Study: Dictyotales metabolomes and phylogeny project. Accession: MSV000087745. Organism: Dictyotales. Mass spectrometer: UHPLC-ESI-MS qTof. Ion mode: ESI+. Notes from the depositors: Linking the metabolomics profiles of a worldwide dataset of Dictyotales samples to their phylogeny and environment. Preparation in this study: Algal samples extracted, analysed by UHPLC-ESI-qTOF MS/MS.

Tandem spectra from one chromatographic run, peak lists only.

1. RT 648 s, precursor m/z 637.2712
medium (5 to 30%) | 544.218, 545.213, 545.231, 547.233, 548.215, 548.242, 550.227
strong (over 30%) | 546.231, 635.252, 637.264

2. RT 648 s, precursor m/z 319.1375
medium (5 to 30%) | 200.084, 206.086, 214.098, 228.095, 235.087, 263.098, 272.104
strong (over 30%) | 249.103, 250.112, 264.107

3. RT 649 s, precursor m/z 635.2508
weak (up to 5%) | 547.225, 549.218, 550.222, 550.247, 575.231
medium (5 to 30%) | 545.213, 546.229, 548.205
strong (over 30%) | 544.211, 635.250

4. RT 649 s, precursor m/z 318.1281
medium (5 to 30%) | 207.090, 213.094, 228.079, 228.092, 235.086, 263.112, 264.107
strong (over 30%) | 249.103, 250.110, 263.100

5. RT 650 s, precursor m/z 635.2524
weak (up to 5%) | 549.209, 550.226, 575.235, 575.251, 577.247
medium (5 to 30%) | 545.218, 546.225, 548.206
strong (over 30%) | 544.210, 635.252

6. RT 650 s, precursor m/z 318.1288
medium (5 to 30%) | 206.086, 213.095, 235.086, 242.092, 251.122, 264.108, 273.112
strong (over 30%) | 249.104, 250.111, 263.100

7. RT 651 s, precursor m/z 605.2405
strong (over 30%) | 499.227, 500.218, 501.234, 502.244, 527.201, 528.211, 529.224, 529.234, 530.237, 603.230

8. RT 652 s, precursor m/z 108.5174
medium (5 to 30%) | 57.936, 80.048, 88.007, 88.019, 93.957, 97.009, 102.956, 106.018
strong (over 30%) | 87.005, 96.012

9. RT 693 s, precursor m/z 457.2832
weak (up to 5%) | 149.096, 287.074, 287.240, 320.306, 334.663
medium (5 to 30%) | 57.069, 299.091, 344.301, 437.309
strong (over 30%) | 457.283

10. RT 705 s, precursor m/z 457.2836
weak (up to 5%) | 91.037, 93.948, 159.117, 165.097, 225.164, 379.110
medium (5 to 30%) | 90.980, 341.266, 455.297
strong (over 30%) | 457.279

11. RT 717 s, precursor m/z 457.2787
weak (up to 5%) | 85.064, 129.077, 135.125, 145.102, 187.148, 188.062, 313.162, 433.426, 433.464
strong (over 30%) | 457.277

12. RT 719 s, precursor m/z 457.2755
weak (up to 5%) | 109.065, 123.118, 137.027, 237.161, 275.174, 313.164, 385.338, 428.959, 455.260
strong (over 30%) | 457.282

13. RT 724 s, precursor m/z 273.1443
medium (5 to 30%) | 106.064, 154.066, 181.085, 181.102, 182.084, 182.093, 184.100
strong (over 30%) | 167.075, 180.082, 273.141

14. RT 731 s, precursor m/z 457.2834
weak (up to 5%) | 98.985, 109.107, 133.093, 313.163, 317.195
medium (5 to 30%) | 69.089, 97.104, 173.131, 185.158
strong (over 30%) | 457.280

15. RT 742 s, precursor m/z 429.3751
medium (5 to 30%) | 145.100, 163.112, 164.081, 166.101, 177.091, 191.106, 205.126, 219.135, 429.378
strong (over 30%) | 165.091

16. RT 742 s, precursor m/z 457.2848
weak (up to 5%) | 97.064, 111.114, 123.080, 133.083, 143.145, 213.088, 242.097, 313.156
strong (over 30%) | 457.285

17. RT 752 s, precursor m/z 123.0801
weak (up to 5%) | 57.029, 97.084, 100.951, 105.074, 108.056, 120.082
medium (5 to 30%) | 95.086, 96.045, 104.053
strong (over 30%) | 123.080

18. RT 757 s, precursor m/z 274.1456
medium (5 to 30%) | 167.043, 181.078, 182.092, 183.093
strong (over 30%) | 167.073, 169.088, 180.081, 181.088, 257.116, 274.145

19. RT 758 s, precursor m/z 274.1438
medium (5 to 30%) | 106.064, 166.066, 168.082, 169.089, 182.100, 197.114, 272.258
strong (over 30%) | 167.072, 180.082, 181.089

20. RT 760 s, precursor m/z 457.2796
weak (up to 5%) | 89.060, 147.152, 313.178, 401.016, 431.780, 431.964
medium (5 to 30%) | 313.163
strong (over 30%) | 457.279

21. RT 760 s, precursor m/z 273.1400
medium (5 to 30%) | 106.065, 167.074, 168.076, 169.088, 181.075, 181.090, 181.100, 271.204, 273.140
strong (over 30%) | 180.079

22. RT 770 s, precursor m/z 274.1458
medium (5 to 30%) | 106.066, 168.083, 169.088, 181.087, 182.093, 183.092, 183.099, 274.147
strong (over 30%) | 167.072, 180.080

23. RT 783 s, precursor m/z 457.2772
weak (up to 5%) | 276.180, 313.161, 314.167, 351.940, 373.822, 393.760
strong (over 30%) | 457.280

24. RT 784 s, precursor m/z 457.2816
weak (up to 5%) | 101.058, 162.846, 313.163, 318.197, 338.056, 339.177, 413.253, 437.974, 455.306
strong (over 30%) | 457.280

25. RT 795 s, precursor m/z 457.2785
weak (up to 5%) | 123.065, 259.119, 313.162, 313.179, 332.705, 414.025, 415.194, 455.345
medium (5 to 30%) | 314.163
strong (over 30%) | 457.275

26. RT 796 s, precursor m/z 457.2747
strong (over 30%) | 134.901, 313.158, 373.312, 429.242

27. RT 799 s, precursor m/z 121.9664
medium (5 to 30%) | 79.051, 90.046, 95.045, 107.062
strong (over 30%) | 62.930, 91.056, 94.066, 98.954, 120.083, 121.968

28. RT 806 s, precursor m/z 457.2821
weak (up to 5%) | 82.958, 123.126, 137.948, 313.168, 315.994, 429.213
strong (over 30%) | 457.279

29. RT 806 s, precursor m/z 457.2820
weak (up to 5%) | 101.070, 322.060, 364.879, 369.230, 371.221
medium (5 to 30%) | 313.160, 445.132
strong (over 30%) | 457.277

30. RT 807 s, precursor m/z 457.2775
weak (up to 5%) | 145.122, 313.161, 316.851, 382.687
strong (over 30%) | 457.277

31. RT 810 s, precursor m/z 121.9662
medium (5 to 30%) | 55.049
strong (over 30%) | 51.024, 62.930, 67.053, 81.071, 95.048, 96.041, 98.955, 107.052, 108.057

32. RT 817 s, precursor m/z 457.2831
weak (up to 5%) | 187.114, 313.158, 313.180, 319.273
strong (over 30%) | 457.278

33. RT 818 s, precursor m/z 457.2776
weak (up to 5%) | 89.064, 318.072, 339.180, 425.987, 447.075
medium (5 to 30%) | 313.170, 372.948
strong (over 30%) | 457.279

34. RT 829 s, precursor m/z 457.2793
weak (up to 5%) | 55.948, 243.001, 255.902, 313.169, 384.028
strong (over 30%) | 457.275

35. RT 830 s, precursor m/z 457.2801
weak (up to 5%) | 212.210, 313.157, 333.860, 385.284, 455.511
medium (5 to 30%) | 170.107, 455.047
strong (over 30%) | 457.277

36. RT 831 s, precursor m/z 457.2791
weak (up to 5%) | 47.058, 204.078, 439.809
medium (5 to 30%) | 313.161, 313.168
strong (over 30%) | 457.278

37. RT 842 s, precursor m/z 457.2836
weak (up to 5%) | 245.994
medium (5 to 30%) | 313.159, 313.175, 412.414
strong (over 30%) | 457.277

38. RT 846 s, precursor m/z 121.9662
strong (over 30%) | 55.054, 77.038, 81.070, 91.054, 93.073, 94.063, 95.084, 105.071, 107.050, 121.964

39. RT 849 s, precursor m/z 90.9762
strong (over 30%) | 49.249, 57.935

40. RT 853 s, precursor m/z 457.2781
weak (up to 5%) | 131.121, 369.227, 455.023
strong (over 30%) | 457.278

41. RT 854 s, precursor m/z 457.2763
weak (up to 5%) | 87.045, 101.070, 195.920, 304.350, 335.040
medium (5 to 30%) | 313.163, 314.172, 454.195
strong (over 30%) | 457.274

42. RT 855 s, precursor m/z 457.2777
weak (up to 5%) | 48.902, 145.107, 313.161, 389.125, 422.775, 441.243
strong (over 30%) | 457.284

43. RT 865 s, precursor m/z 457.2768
weak (up to 5%) | 175.146, 211.127, 221.203
medium (5 to 30%) | 313.166, 455.141
strong (over 30%) | 457.283

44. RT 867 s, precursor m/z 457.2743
strong (over 30%) | 187.066, 304.335, 313.157, 315.162, 355.212, 403.737, 441.061

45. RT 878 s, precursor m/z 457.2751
medium (5 to 30%) | 57.950, 165.217, 222.090, 313.158
strong (over 30%) | 221.007

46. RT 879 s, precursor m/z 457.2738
weak (up to 5%) | 254.317, 333.074
medium (5 to 30%) | 157.015, 313.170
strong (over 30%) | 457.277

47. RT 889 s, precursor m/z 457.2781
weak (up to 5%) | 215.789, 218.132, 380.123
medium (5 to 30%) | 313.167
strong (over 30%) | 457.276

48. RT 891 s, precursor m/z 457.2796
weak (up to 5%) | 107.083, 110.967, 154.151, 213.039, 245.876, 274.967, 313.164, 345.321, 426.681
strong (over 30%) | 457.278

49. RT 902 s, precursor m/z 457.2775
weak (up to 5%) | 50.934, 138.986, 225.775, 343.209, 366.705, 369.732, 372.265
medium (5 to 30%) | 89.063
strong (over 30%) | 457.281

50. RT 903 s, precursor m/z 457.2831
weak (up to 5%) | 45.943, 362.889, 406.713
strong (over 30%) | 457.281

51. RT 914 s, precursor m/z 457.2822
weak (up to 5%) | 227.178, 313.159, 369.234, 413.331, 430.766, 455.067
medium (5 to 30%) | 108.075, 334.382
strong (over 30%) | 457.277

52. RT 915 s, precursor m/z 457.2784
weak (up to 5%) | 133.035, 145.122, 185.119, 313.158, 380.128, 389.302, 390.448, 412.443
strong (over 30%) | 457.279

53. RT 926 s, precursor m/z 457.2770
medium (5 to 30%) | 153.027
strong (over 30%) | 457.277

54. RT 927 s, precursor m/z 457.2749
weak (up to 5%) | 84.076, 158.186, 223.868, 314.158, 335.918, 440.464, 443.798, 454.283, 455.368
strong (over 30%) | 457.277

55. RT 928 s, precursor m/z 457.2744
weak (up to 5%) | 55.933, 167.036, 313.163, 396.970, 413.245, 453.066, 455.192
medium (5 to 30%) | 340.096
strong (over 30%) | 457.276

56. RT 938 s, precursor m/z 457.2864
strong (over 30%) | 114.016, 313.164, 371.231, 371.252

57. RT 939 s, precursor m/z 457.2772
weak (up to 5%) | 309.818, 425.733, 455.537
medium (5 to 30%) | 291.155, 313.180
strong (over 30%) | 457.279

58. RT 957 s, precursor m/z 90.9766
strong (over 30%) | 67.041, 72.088, 78.036, 87.002

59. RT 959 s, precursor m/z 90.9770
medium (5 to 30%) | 46.441, 52.029, 57.691
strong (over 30%) | 53.039
